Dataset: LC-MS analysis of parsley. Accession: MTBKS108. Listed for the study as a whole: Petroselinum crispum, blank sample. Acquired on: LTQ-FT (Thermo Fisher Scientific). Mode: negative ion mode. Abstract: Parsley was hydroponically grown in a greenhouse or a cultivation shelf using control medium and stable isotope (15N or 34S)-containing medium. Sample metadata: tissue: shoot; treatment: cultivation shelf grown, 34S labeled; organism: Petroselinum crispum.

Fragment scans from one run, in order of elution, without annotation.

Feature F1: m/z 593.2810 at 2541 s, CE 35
269.203 = 16
281.144 = 10
284.165 = 10
299.207 = 32
353.207 = 12
383.241 = 20
387.397 = 13
417.240 = 71
457.232 = 8
461.227 = 15
462.821 = 26
473.110 = 37
487.217 = 10
503.166 = 27
505.332 = 11
531.328 = 27
547.326 = 22
575.472 = 100

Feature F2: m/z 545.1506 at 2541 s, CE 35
174.909 = 16
193.094 = 57
216.980 = 19
234.963 = 25
269.212 = 18
275.160 = 11
335.269 = 15
337.167 = 84
355.232 = 27
399.176 = 17
416.060 = 12
417.270 = 11
483.474 = 10
485.236 = 75
499.449 = 9
515.143 = 11
526.704 = 9
527.336 = 100

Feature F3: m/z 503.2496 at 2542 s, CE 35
148.937 = 80
153.019 = 26
187.061 = 17
191.010 = 100
220.146 = 16
220.843 = 61
241.100 = 13
250.758 = 43
293.131 = 44
310.938 = 52
315.320 = 18
323.317 = 42
341.272 = 37
465.307 = 45
466.431 = 27
484.566 = 24
485.503 = 16
488.312 = 30

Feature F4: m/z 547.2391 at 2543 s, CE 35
157.001 = 12
160.911 = 15
175.052 = 40
193.080 = 9
209.024 = 20
217.108 = 10
293.122 = 17
323.140 = 14
337.194 = 10
371.167 = 75
415.397 = 17
429.375 = 44
467.395 = 20
476.121 = 18
485.348 = 19
487.280 = 100
503.124 = 10
529.377 = 88

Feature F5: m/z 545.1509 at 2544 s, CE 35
175.090 = 24
193.016 = 78
207.028 = 10
217.086 = 7
235.115 = 40
275.030 = 9
303.057 = 7
337.115 = 38
355.113 = 12
379.249 = 12
399.341 = 12
417.096 = 16
427.314 = 16
483.178 = 11
485.158 = 55
501.592 = 7
509.544 = 8
527.269 = 100

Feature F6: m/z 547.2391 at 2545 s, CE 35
156.984 = 6
160.953 = 17
174.971 = 13
209.094 = 18
293.298 = 12
337.171 = 7
353.286 = 14
371.222 = 79
385.062 = 10
415.295 = 23
429.274 = 24
441.333 = 9
467.499 = 12
485.448 = 7
487.314 = 73
511.568 = 11
528.444 = 13
529.297 = 100

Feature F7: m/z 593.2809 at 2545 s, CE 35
174.937 = 5
236.922 = 5
269.129 = 14
383.166 = 15
417.242 = 89
463.357 = 14
471.192 = 10
473.166 = 16
503.246 = 9
505.443 = 5
513.515 = 13
533.399 = 19
547.467 = 100
549.297 = 78
549.899 = 5
557.428 = 15
574.495 = 8
575.445 = 78

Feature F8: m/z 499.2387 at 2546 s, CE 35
399.203 = 2
413.252 = 15
453.290 = 30
455.216 = 100
461.320 = 10
463.189 = 6
481.027 = 3

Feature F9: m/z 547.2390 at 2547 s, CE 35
156.927 = 11
161.171 = 17
175.079 = 34
201.133 = 7
209.214 = 40
263.209 = 8
337.378 = 10
353.284 = 24
371.370 = 93
415.224 = 8
429.315 = 56
441.460 = 11
457.445 = 6
467.406 = 16
487.261 = 100
511.301 = 20
527.543 = 9
529.354 = 98

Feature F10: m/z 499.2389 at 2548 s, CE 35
399.214 = 3
412.666 = 2
413.398 = 26
438.301 = 2
453.392 = 100
455.306 = 88
461.199 = 9
463.256 = 5
481.289 = 2

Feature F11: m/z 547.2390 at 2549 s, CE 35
174.948 = 20
176.093 = 9
301.170 = 8
337.112 = 15
354.220 = 21
371.320 = 33
372.346 = 36
441.250 = 11
442.376 = 11
467.462 = 10
468.512 = 6
486.760 = 27
488.208 = 100
512.364 = 10
520.194 = 6
528.816 = 15
529.555 = 47
530.500 = 57

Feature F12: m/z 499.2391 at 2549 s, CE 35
171.019 = 2
399.253 = 6
413.296 = 22
453.333 = 100
455.338 = 78
461.238 = 15
463.198 = 5
469.178 = 2
481.168 = 7

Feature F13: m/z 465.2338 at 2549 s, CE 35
161.019 = 6
333.184 = 100

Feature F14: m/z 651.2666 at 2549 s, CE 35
358.280 = 9
507.274 = 6
549.345 = 4
561.321 = 5
573.461 = 8
589.299 = 2
591.384 = 11
597.390 = 4
603.414 = 11
605.369 = 5
607.399 = 3
615.381 = 35
621.340 = 23
633.390 = 100

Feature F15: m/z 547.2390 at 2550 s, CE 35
156.974 = 14
161.061 = 20
175.012 = 51
209.009 = 28
210.130 = 12
354.210 = 13
371.274 = 66
372.281 = 39
429.254 = 15
430.378 = 28
467.419 = 24
486.449 = 23
487.357 = 61
488.436 = 60
511.227 = 15
512.301 = 23
529.636 = 100
530.418 = 67

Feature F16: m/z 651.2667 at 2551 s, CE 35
315.108 = 3
341.289 = 3
358.188 = 10
489.167 = 3
507.311 = 22
549.355 = 6
561.393 = 6
573.343 = 12
589.496 = 6
591.403 = 15
597.390 = 5
603.353 = 9
605.405 = 8
615.416 = 32
621.365 = 20
633.310 = 100
636.354 = 3

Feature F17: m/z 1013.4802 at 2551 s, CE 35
547.280 = 9
548.496 = 4
549.444 = 7
559.285 = 4
581.367 = 4
633.400 = 4
837.671 = 14
853.150 = 4
895.146 = 7
921.662 = 5
927.122 = 36
939.028 = 7
959.303 = 6
964.049 = 5
966.997 = 10
969.385 = 100
994.502 = 4
996.974 = 4

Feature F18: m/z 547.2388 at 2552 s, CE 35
156.955 = 16
160.905 = 24
174.965 = 35
209.077 = 22
337.328 = 14
354.363 = 20
371.219 = 98
372.328 = 86
429.379 = 31
430.348 = 18
467.354 = 30
486.464 = 16
487.249 = 87
488.291 = 62
511.662 = 34
512.494 = 20
529.251 = 58
530.337 = 100

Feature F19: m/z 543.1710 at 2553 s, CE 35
176.041 = 4
191.122 = 16
217.182 = 6
235.038 = 100
334.228 = 2
379.197 = 11
397.182 = 14

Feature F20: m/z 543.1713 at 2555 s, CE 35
176.026 = 4
191.077 = 14
217.148 = 7
235.014 = 100
379.306 = 15
397.247 = 14

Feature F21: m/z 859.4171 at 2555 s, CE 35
359.412 = 10
503.300 = 3
507.338 = 3
521.364 = 16
580.509 = 4
679.512 = 4
681.394 = 7
683.506 = 31
697.419 = 4
725.265 = 8
779.628 = 3
797.589 = 4
799.408 = 5
815.481 = 3
823.467 = 6
829.679 = 6
840.480 = 27
841.495 = 100

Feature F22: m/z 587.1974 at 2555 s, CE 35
173.084 = 11
197.183 = 2
413.265 = 51
431.203 = 100
449.317 = 21
543.250 = 2
569.251 = 3

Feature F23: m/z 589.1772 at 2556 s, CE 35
172.937 = 15
174.081 = 11
251.178 = 7
301.171 = 11
337.243 = 9
413.268 = 26
414.183 = 61
415.335 = 25
431.142 = 53
432.167 = 100
433.191 = 39
450.294 = 22
451.269 = 8
473.209 = 6
545.349 = 12
553.312 = 5
570.408 = 5
571.419 = 13

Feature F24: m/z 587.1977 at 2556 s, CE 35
173.088 = 11
413.259 = 48
431.186 = 100
449.251 = 17
569.220 = 3

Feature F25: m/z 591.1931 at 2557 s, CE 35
275.137 = 4
383.126 = 5
413.344 = 5
415.294 = 29
434.295 = 7
449.465 = 4
461.053 = 12
482.994 = 6
501.143 = 5
507.261 = 10
531.409 = 24
545.232 = 18
546.191 = 6
547.351 = 100
549.494 = 5
554.839 = 7
572.319 = 8
573.382 = 51

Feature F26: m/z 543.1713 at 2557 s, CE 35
176.053 = 3
191.113 = 13
201.107 = 2
217.103 = 5
235.078 = 100
379.208 = 16
397.251 = 12

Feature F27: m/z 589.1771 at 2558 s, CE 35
173.120 = 11
239.233 = 4
293.301 = 3
301.118 = 11
337.214 = 5
413.206 = 43
414.170 = 60
415.298 = 16
431.205 = 49
432.235 = 100
433.259 = 30
448.739 = 4
450.266 = 24
451.318 = 5
545.222 = 11
559.381 = 7
570.165 = 8
571.404 = 8

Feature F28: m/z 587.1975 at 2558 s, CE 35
173.011 = 14
299.124 = 2
413.197 = 57
431.218 = 100
449.288 = 18
569.299 = 3

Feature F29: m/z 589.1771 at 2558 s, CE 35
173.185 = 22
251.199 = 16
301.080 = 56
302.091 = 16
337.063 = 10
389.246 = 13
413.338 = 20
414.184 = 41
415.256 = 84
416.165 = 19
417.244 = 9
431.233 = 24
432.336 = 55
433.272 = 100
434.144 = 16
451.145 = 14
545.193 = 15
571.479 = 42

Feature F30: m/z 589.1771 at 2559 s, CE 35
233.045 = 9
282.967 = 8
302.221 = 21
337.139 = 9
415.339 = 26
416.273 = 15
433.204 = 14
434.335 = 25
473.416 = 10
503.168 = 11
507.199 = 13
511.447 = 7
531.330 = 31
544.752 = 10
545.800 = 8
547.318 = 100
572.514 = 19
573.420 = 89

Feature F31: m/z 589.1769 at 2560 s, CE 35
173.096 = 13
239.119 = 3
301.185 = 28
337.169 = 4
383.248 = 3
389.252 = 8
413.207 = 27
414.151 = 47
415.227 = 22
431.196 = 46
432.142 = 100
433.203 = 39
449.294 = 9
450.286 = 18
451.321 = 7
545.230 = 14
570.412 = 9
571.311 = 23

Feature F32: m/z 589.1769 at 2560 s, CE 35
172.946 = 16
301.112 = 58
337.276 = 8
371.230 = 8
389.208 = 10
413.308 = 15
414.197 = 20
415.228 = 50
416.187 = 7
431.229 = 25
432.235 = 32
433.312 = 100
434.292 = 8
451.200 = 16
545.200 = 25
546.379 = 11
571.275 = 28
572.292 = 14

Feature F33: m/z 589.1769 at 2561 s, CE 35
175.072 = 13
301.189 = 24
335.130 = 20
337.224 = 12
415.086 = 77
416.101 = 22
433.254 = 55
434.099 = 31
452.248 = 14
501.197 = 12
507.266 = 13
531.249 = 53
541.353 = 17
545.240 = 36
546.300 = 37
547.378 = 75
572.372 = 51
573.352 = 100

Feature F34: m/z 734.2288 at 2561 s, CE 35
270.229 = 35
461.474 = 25
546.516 = 29
564.336 = 76
565.181 = 99
571.274 = 49
602.162 = 30
606.217 = 45
617.239 = 19
644.419 = 29
672.309 = 25
673.544 = 20
689.375 = 63
690.237 = 100
697.436 = 26
704.123 = 26
715.401 = 23
716.277 = 49

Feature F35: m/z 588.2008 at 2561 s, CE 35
173.034 = 16
174.117 = 3
413.181 = 51
414.158 = 43
431.211 = 100
432.228 = 66
449.297 = 19
450.356 = 15
569.381 = 4
570.417 = 4

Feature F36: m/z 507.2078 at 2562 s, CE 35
461.257 = 100

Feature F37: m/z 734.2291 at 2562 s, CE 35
269.074 = 31
270.046 = 12
554.315 = 17
563.184 = 23
564.147 = 24
565.181 = 23
571.154 = 20
602.144 = 19
606.358 = 15
607.367 = 19
648.344 = 13
661.535 = 13
688.326 = 56
689.612 = 52
690.353 = 100
712.096 = 19
715.926 = 27
716.616 = 20

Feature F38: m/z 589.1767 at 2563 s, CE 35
174.123 = 15
301.071 = 76
302.184 = 26
336.999 = 12
371.130 = 13
390.240 = 11
413.280 = 19
414.268 = 26
415.146 = 85
416.323 = 17
431.275 = 36
432.168 = 42
433.279 = 100
434.187 = 23
451.408 = 28
545.292 = 22
571.329 = 29
572.201 = 27

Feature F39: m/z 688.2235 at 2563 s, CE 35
269.146 = 74
311.106 = 6
431.170 = 3
443.238 = 5
538.296 = 3
545.287 = 32
556.366 = 36
563.243 = 100
605.245 = 11

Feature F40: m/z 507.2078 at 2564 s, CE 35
461.246 = 100

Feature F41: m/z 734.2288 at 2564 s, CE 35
268.913 = 28
270.028 = 28
545.130 = 28
546.596 = 26
563.296 = 56
564.247 = 50
565.134 = 21
571.236 = 29
572.306 = 40
606.091 = 48
607.560 = 33
609.452 = 21
643.544 = 36
647.366 = 47
689.443 = 92
690.409 = 100
715.447 = 70
716.408 = 73

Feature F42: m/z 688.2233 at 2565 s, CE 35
269.068 = 70
311.123 = 6
431.258 = 2
443.219 = 10
538.365 = 4
545.199 = 26
556.284 = 38
563.219 = 100
605.273 = 11

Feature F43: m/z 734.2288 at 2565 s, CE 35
301.314 = 27
347.155 = 20
459.177 = 22
493.344 = 31
534.332 = 24
555.515 = 55
558.064 = 36
572.044 = 39
579.214 = 21
601.356 = 33
607.494 = 23
615.384 = 43
628.109 = 20
671.642 = 31
691.185 = 100
712.945 = 39
716.841 = 100
717.484 = 44

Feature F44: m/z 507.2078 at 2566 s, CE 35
461.269 = 100

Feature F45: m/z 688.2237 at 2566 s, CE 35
269.156 = 75
311.190 = 5
443.282 = 7
538.384 = 3
545.235 = 16
556.303 = 41
563.261 = 100
605.171 = 11

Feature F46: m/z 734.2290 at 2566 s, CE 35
241.288 = 19
539.371 = 22
573.385 = 38
578.428 = 13
579.030 = 19
607.280 = 22
609.473 = 13
611.550 = 17
631.102 = 13
644.900 = 21
673.195 = 30
675.298 = 15
691.492 = 78
699.017 = 14
703.447 = 14
705.592 = 14
716.587 = 15
717.480 = 100

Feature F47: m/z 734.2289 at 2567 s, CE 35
235.248 = 17
347.066 = 21
492.219 = 16
505.500 = 18
527.198 = 27
539.144 = 31
559.759 = 21
564.176 = 21
573.290 = 34
578.226 = 17
607.241 = 33
647.227 = 29
653.351 = 24
688.437 = 20
689.297 = 18
691.258 = 89
704.500 = 29
717.175 = 100

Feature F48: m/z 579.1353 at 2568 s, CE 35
284.097 = 8
285.065 = 100
327.125 = 8
357.220 = 4
429.162 = 3
447.176 = 79
448.188 = 2
459.153 = 4
561.263 = 4

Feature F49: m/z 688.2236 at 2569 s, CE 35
269.037 = 80
270.105 = 17
311.183 = 7
431.220 = 2
443.308 = 9
444.298 = 4
538.370 = 2
545.214 = 15
546.221 = 8
556.296 = 45
557.330 = 22
563.250 = 100
564.241 = 43
605.279 = 12
606.388 = 6
645.297 = 3

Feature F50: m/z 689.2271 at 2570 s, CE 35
269.084 = 75
270.180 = 13
311.131 = 7
431.218 = 3
443.244 = 9
538.272 = 3
545.227 = 18
546.386 = 5
556.288 = 41
557.325 = 14
563.254 = 100
564.235 = 33
605.244 = 13
606.245 = 5

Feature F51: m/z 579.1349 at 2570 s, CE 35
284.045 = 9
285.107 = 100
309.213 = 2
327.198 = 9
357.241 = 3
429.277 = 2
447.177 = 89
459.260 = 5
561.294 = 2

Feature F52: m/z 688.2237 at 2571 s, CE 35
269.081 = 79
270.103 = 14
311.142 = 6
443.195 = 11
545.227 = 17
546.250 = 6
556.336 = 37
557.299 = 14
563.232 = 100
564.270 = 29
605.277 = 13
606.381 = 4

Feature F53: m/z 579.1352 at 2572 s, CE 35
284.178 = 12
285.076 = 100
286.206 = 2
309.236 = 3
327.067 = 9
357.205 = 3
429.240 = 3
447.181 = 87
448.215 = 2
459.270 = 3
561.329 = 4

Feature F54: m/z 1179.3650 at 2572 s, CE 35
413.436 = 30
692.662 = 33
707.135 = 25
781.334 = 23
883.770 = 30
1003.740 = 81
1017.323 = 100
1135.079 = 12
1157.493 = 52
1161.519 = 11

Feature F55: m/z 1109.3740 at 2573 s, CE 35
494.449 = 20
599.525 = 22
705.948 = 17
715.483 = 10
749.426 = 66
751.599 = 100
753.626 = 44
933.480 = 11
934.807 = 12
988.582 = 14
994.638 = 11
1059.446 = 49
1064.857 = 17
1072.532 = 24
1073.273 = 52

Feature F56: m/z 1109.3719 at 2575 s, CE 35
502.184 = 36
509.602 = 14
537.445 = 13
601.157 = 29
641.718 = 32
752.315 = 39
911.836 = 14
933.751 = 100
947.222 = 15
1049.814 = 22
1061.456 = 15
1065.453 = 33
1080.240 = 12
1091.256 = 37

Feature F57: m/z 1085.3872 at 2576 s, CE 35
348.982 = 15
593.430 = 24
615.446 = 62
909.853 = 11
917.480 = 7
940.496 = 22
959.187 = 71
983.413 = 54
1040.734 = 22
1041.423 = 32
1049.350 = 94
1065.582 = 53
1067.460 = 100

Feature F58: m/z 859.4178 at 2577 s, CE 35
503.546 = 4
520.382 = 3
521.388 = 19
665.167 = 3
679.420 = 2
681.525 = 4
682.549 = 5
683.498 = 34
697.564 = 2
814.953 = 2
823.480 = 5
829.641 = 6
840.573 = 23
841.583 = 100

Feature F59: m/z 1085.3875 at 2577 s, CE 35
348.981 = 11
444.986 = 8
493.086 = 22
582.129 = 5
612.403 = 33
615.194 = 14
697.587 = 20
701.474 = 19
726.077 = 6
775.607 = 21
889.456 = 15
928.451 = 8
959.083 = 5
1049.291 = 100
1067.191 = 43

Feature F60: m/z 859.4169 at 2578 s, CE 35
359.262 = 4
503.477 = 3
520.633 = 4
521.533 = 14
679.554 = 2
681.414 = 4
682.837 = 10
683.494 = 28
684.631 = 2
697.641 = 3
779.638 = 4
796.553 = 2
799.508 = 6
823.428 = 4
829.458 = 5
840.650 = 24
841.490 = 100
